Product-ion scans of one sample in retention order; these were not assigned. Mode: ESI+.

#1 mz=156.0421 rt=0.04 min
[72.9378:341]
[74.0971:188]
[90.9482:181]
[108.9587:65]
[113.9639:464]
[115.9643:32]
[130.0631:131]
[131.9742:259]
[132.9769:45]
[156.0421:1000]

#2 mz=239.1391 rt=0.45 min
[55.0548:30]
[70.0658:83]
[72.0812:49]
[84.0813:82]
[101.0599:72]
[108.0556:23]
[109.0758:30]
[110.0711:48]
[123.0438:23]
[123.0918:519]
[129.1018:47]
[135.0436:24]
[135.0915:97]
[136.0756:202]
[139.0857:51]
[150.1145:38]
[165.0546:77]
[167.1169:32]
[175.1212:23]
[179.0555:51]
[179.0807:29]
[179.1171:37]
[179.1541:274]
[180.1567:46]
[181.0964:34]
[182.0809:80]
[192.0874:28]
[193.0970:88]
[193.1322:44]
[194.0802:48]
[195.1122:43]
[220.0954:43]
[221.0916:30]
[221.1748:54]
[224.0901:107]
[239.1377:1000]

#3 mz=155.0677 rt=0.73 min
[50.9725:24]
[56.9655:90]
[72.9377:569]
[90.9481:248]
[107.9590:29]
[108.9588:50]
[110.0602:38]
[110.0717:97]
[112.0754:33]
[113.9639:1000]
[126.0550:36]
[131.9743:584]
[136.0392:122]

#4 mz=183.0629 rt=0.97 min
[58.8989:61]
[75.0270:96]
[77.0327:72]
[84.0816:97]
[113.9639:130]
[114.8684:60]
[116.9662:65]
[123.0441:78]
[124.0756:127]
[131.9743:158]
[136.0759:104]
[155.1178:165]
[158.0478:64]
[165.0546:74]
[166.0858:98]
[183.0628:1000]

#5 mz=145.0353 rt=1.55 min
[56.9655:22]
[72.0815:39]
[84.9602:114]
[97.0079:74]
[102.9706:31]
[122.0194:1000]
[145.0353:45]

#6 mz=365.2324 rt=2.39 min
[72.0815:121]
[81.0706:74]
[84.0815:153]
[86.0973:124]
[95.0862:89]
[105.0700:85]
[107.0857:74]
[129.1019:110]
[131.0856:99]
[133.1005:75]
[135.1160:75]
[141.8882:71]
[145.1016:109]
[157.1004:77]
[187.1109:93]
[239.1427:62]
[281.1914:79]
[293.1896:116]
[311.2003:215]
[329.2097:136]
[347.2217:236]
[356.3083:74]
[365.2312:1000]

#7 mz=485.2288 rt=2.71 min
[70.0658:126]
[72.0815:80]
[86.0969:98]
[136.0749:52]
[180.1015:192]
[181.1087:111]
[244.1319:78]
[257.1639:75]
[282.7787:56]
[294.1483:239]
[295.1561:265]
[296.1617:91]
[316.1788:79]
[334.1605:89]
[337.0940:74]
[350.1959:63]
[363.2066:156]
[402.2022:61]
[416.3845:61]
[423.2272:1000]
[424.2286:92]
[439.2238:83]
[467.2185:83]
[472.8277:67]

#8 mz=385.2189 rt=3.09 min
[57.9934:51]
[59.9807:59]
[70.0660:101]
[82.9075:60]
[86.0971:82]
[235.9855:53]
[260.1280:125]
[278.8502:70]
[339.3289:60]
[385.2204:1000]

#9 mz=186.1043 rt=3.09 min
[70.0660:55]
[84.9603:66]
[126.0552:81]
[126.0920:52]
[128.0623:62]
[137.0072:58]
[143.0858:71]
[162.0555:58]
[186.1038:1000]

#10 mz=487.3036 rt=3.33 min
[70.0658:87]
[75.0440:71]
[86.0970:188]
[102.8732:61]
[113.0245:67]
[158.0701:59]
[174.2018:75]
[180.1010:76]
[215.0239:65]
[246.1904:71]
[304.7565:74]
[315.1070:74]
[357.9140:69]
[380.4364:68]
[487.3074:1000]

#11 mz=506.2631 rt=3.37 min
[72.0811:29]
[86.0433:25]
[86.0969:43]
[105.0692:27]
[161.8797:29]
[180.1010:47]
[279.2240:32]
[404.0435:31]
[506.2585:1000]

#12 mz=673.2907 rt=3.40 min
[62.9185:32]
[74.0614:32]
[154.9611:36]
[165.8374:44]
[180.1015:59]
[285.1588:54]
[343.1655:387]
[344.1730:1000]
[345.1764:62]
[464.8703:46]
[469.2531:66]
[473.2930:48]
[524.2503:43]
[531.6386:46]
[581.5838:47]
[673.2919:117]

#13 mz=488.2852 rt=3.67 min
[110.0717:82]
[178.0975:231]
[180.1020:27]
[184.1082:79]
[196.1082:1000]
[197.1118:43]
[345.1457:23]
[488.2897:211]

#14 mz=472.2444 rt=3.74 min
[124.0760:53]
[168.0653:57]
[180.1019:1000]
[181.1052:53]
[303.1704:260]
[304.1741:26]
[347.1601:270]
[348.1637:23]
[472.2458:36]

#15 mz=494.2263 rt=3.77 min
[62.0738:30]
[77.9567:30]
[93.0704:35]
[106.0462:30]
[124.0432:85]
[140.9239:32]
[146.0578:62]
[147.0656:85]
[184.0736:74]
[202.0839:1000]
[203.0870:44]
[313.1534:54]
[325.1516:113]
[369.1423:92]
[494.2254:663]

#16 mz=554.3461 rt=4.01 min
[53.0585:48]
[136.0750:74]
[247.1325:124]
[305.0067:69]
[349.2083:63]
[356.2578:102]
[536.3334:124]
[554.3518:1000]

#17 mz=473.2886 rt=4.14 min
[53.9696:36]
[67.0553:38]
[69.0705:42]
[74.0584:35]
[81.0706:111]
[84.0815:87]
[93.0704:46]
[95.0858:78]
[105.0706:56]
[107.0862:117]
[109.1017:109]
[121.1013:70]
[147.1170:43]
[149.0959:86]
[157.1002:50]
[171.1161:43]
[180.1016:108]
[200.0076:43]
[223.1476:44]
[244.8519:43]
[244.9170:44]
[344.1947:44]
[434.3641:48]
[473.2840:1000]

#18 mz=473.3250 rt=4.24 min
[69.0706:61]
[75.9760:55]
[81.0705:97]
[93.0704:101]
[95.0859:143]
[107.0860:88]
[109.0646:63]
[109.1017:103]
[112.0870:55]
[119.0854:71]
[121.1013:108]
[135.1164:61]
[138.0977:71]
[145.1003:74]
[159.1159:112]
[180.1027:130]
[263.2930:68]
[273.3220:59]
[437.3101:90]
[455.3305:98]
[473.3317:1000]

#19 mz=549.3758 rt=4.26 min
[55.9689:173]
[127.1466:213]
[142.0494:213]
[160.0596:251]
[180.1025:413]
[192.1071:189]
[301.1894:1000]
[349.0607:212]
[424.2585:633]
[426.2731:309]
[468.3111:231]

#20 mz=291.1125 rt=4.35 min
[289.0969:1000]
[291.1125:774]

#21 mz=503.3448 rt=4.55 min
[70.0660:23]
[81.0706:36]
[93.0707:36]
[95.0858:35]
[107.0857:35]
[109.1015:30]
[112.0869:21]
[119.0859:24]
[133.1016:37]
[148.0610:20]
[151.0868:64]
[159.1166:28]
[235.8775:23]
[441.2938:33]
[467.3272:218]
[485.3381:1000]
[486.3456:141]
[503.3511:534]

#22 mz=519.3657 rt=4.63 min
[109.1011:44]
[119.0861:60]
[128.0710:90]
[130.0864:147]
[161.1318:45]
[296.8645:48]
[519.3709:1000]

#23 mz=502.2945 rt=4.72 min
[70.0660:30]
[126.8833:36]
[161.1340:30]
[183.1178:38]
[192.1526:32]
[277.1440:39]
[401.1783:35]
[502.2949:1000]

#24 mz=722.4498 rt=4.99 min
[116.0467:34]
[118.0863:34]
[136.0746:38]
[138.0915:68]
[166.0858:62]
[168.1021:133]
[179.1670:33]
[180.1019:1000]
[180.1796:37]
[181.1051:36]
[191.0689:38]
[245.1650:54]
[287.1760:95]
[288.1591:46]
[305.1858:259]
[396.4887:36]
[430.2707:404]
[431.2768:52]

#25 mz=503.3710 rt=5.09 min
[59.9573:25]
[105.0703:37]
[121.1021:38]
[130.1212:28]
[180.1038:30]
[194.1360:28]
[231.8858:27]
[247.8954:28]
[503.3683:1000]

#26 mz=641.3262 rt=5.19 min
[212.0657:354]
[224.0656:1000]
[225.0691:41]
[315.1677:189]
[337.1495:682]
[338.1524:46]
[349.1493:142]
[355.1617:21]
[641.3260:38]

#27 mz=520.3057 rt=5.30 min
[56.9115:25]
[145.1339:41]
[165.8738:28]
[195.8536:27]
[253.2532:25]
[373.4219:36]
[460.8431:29]
[476.2816:30]
[501.3542:81]
[502.3568:62]
[520.3065:1000]

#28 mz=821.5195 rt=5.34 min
[80.9785:35]
[187.1779:39]
[290.1780:38]
[429.2296:191]
[430.2331:105]
[447.2419:1000]
[448.2445:386]
[448.3531:41]
[449.2494:84]
[465.2539:55]
[470.2558:46]
[795.2508:43]

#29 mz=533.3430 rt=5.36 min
[57.0706:102]
[64.0597:50]
[103.0394:119]
[142.9384:75]
[267.9010:57]
[515.3264:99]
[533.3421:1000]

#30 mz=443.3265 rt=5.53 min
[69.0703:17]
[81.0703:17]
[93.0704:19]
[95.0607:17]
[95.0860:28]
[107.0857:19]
[109.0766:27]
[109.1014:38]
[119.0857:18]
[133.1012:17]
[145.1014:17]
[149.0960:89]
[149.1326:17]
[159.1171:20]
[189.1275:21]
[301.2166:15]
[407.3039:30]
[425.2672:26]
[425.3152:771]
[426.3187:112]
[443.3269:1000]

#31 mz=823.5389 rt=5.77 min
[57.0389:38]
[69.8855:40]
[121.1166:48]
[121.9184:44]
[286.7484:52]
[310.1207:64]
[413.2354:441]
[429.2323:122]
[430.2321:262]
[431.2456:601]
[447.2411:562]
[448.2454:684]
[449.2564:1000]
[450.2600:150]
[451.2350:66]
[466.2559:65]
[467.2663:190]

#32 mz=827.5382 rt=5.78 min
[417.2382:46]
[435.2479:1000]
[436.2513:251]
[437.2619:173]

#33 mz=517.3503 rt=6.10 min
[55.9550:53]
[82.1043:67]
[124.0493:76]
[499.3393:130]
[517.3469:1000]

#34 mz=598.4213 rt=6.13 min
[164.1435:94]
[180.1018:1000]
[181.1053:48]
[250.1805:147]
[305.1851:28]
[306.2423:291]
[307.2455:33]

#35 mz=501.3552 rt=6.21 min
[54.9869:24]
[71.0145:26]
[110.8692:32]
[212.9074:28]
[231.0346:29]
[416.9488:28]
[501.3597:1000]

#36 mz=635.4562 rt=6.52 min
[54.0446:38]
[78.9387:50]
[198.8862:54]
[229.8929:56]
[319.1931:254]
[337.2048:914]
[338.2072:135]
[355.2156:1000]
[383.2367:59]
[470.4328:57]

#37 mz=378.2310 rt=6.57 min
[52.0742:41]
[53.0180:53]
[56.9441:48]
[107.0489:66]
[113.0673:69]
[169.9171:67]
[243.0900:182]
[261.1006:119]
[297.3417:64]
[319.1946:394]
[337.2051:1000]
[338.2090:83]
[355.2157:536]

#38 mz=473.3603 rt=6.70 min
[64.9590:42]
[81.0703:57]
[121.1014:62]
[152.0316:101]
[181.0317:56]
[268.7848:53]
[281.2121:55]
[400.1918:54]
[473.3633:1000]

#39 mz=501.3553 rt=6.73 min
[57.0709:60]
[69.0706:69]
[71.0863:185]
[73.9576:48]
[80.9487:67]
[81.0339:63]
[85.0290:191]
[85.1015:99]
[87.0442:76]
[89.0603:155]
[95.0860:100]
[127.0393:89]
[133.0865:76]
[339.2886:144]
[483.3437:68]
[501.3549:1000]

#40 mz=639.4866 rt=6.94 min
[321.2098:309]
[322.2125:23]
[339.2206:1000]
[340.2233:62]
[357.2313:709]
[358.2347:55]
[362.2364:21]
[375.2417:106]
[380.2463:49]
[639.4872:73]

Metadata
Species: Rattus norvegicus
Mass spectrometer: Q Exactive
Sleep: ad libitum
Strain: Sprague Dawley
Latitude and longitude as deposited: 42.06 N, 87.67 W
Method: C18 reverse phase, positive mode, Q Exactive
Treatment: prebiotic diet (GOS and polydextrose)
Material: feces
Extract: methanol-water methanol-water (1:1)
Time: time point 3
Study: ONR Primary - Stool and Plasma
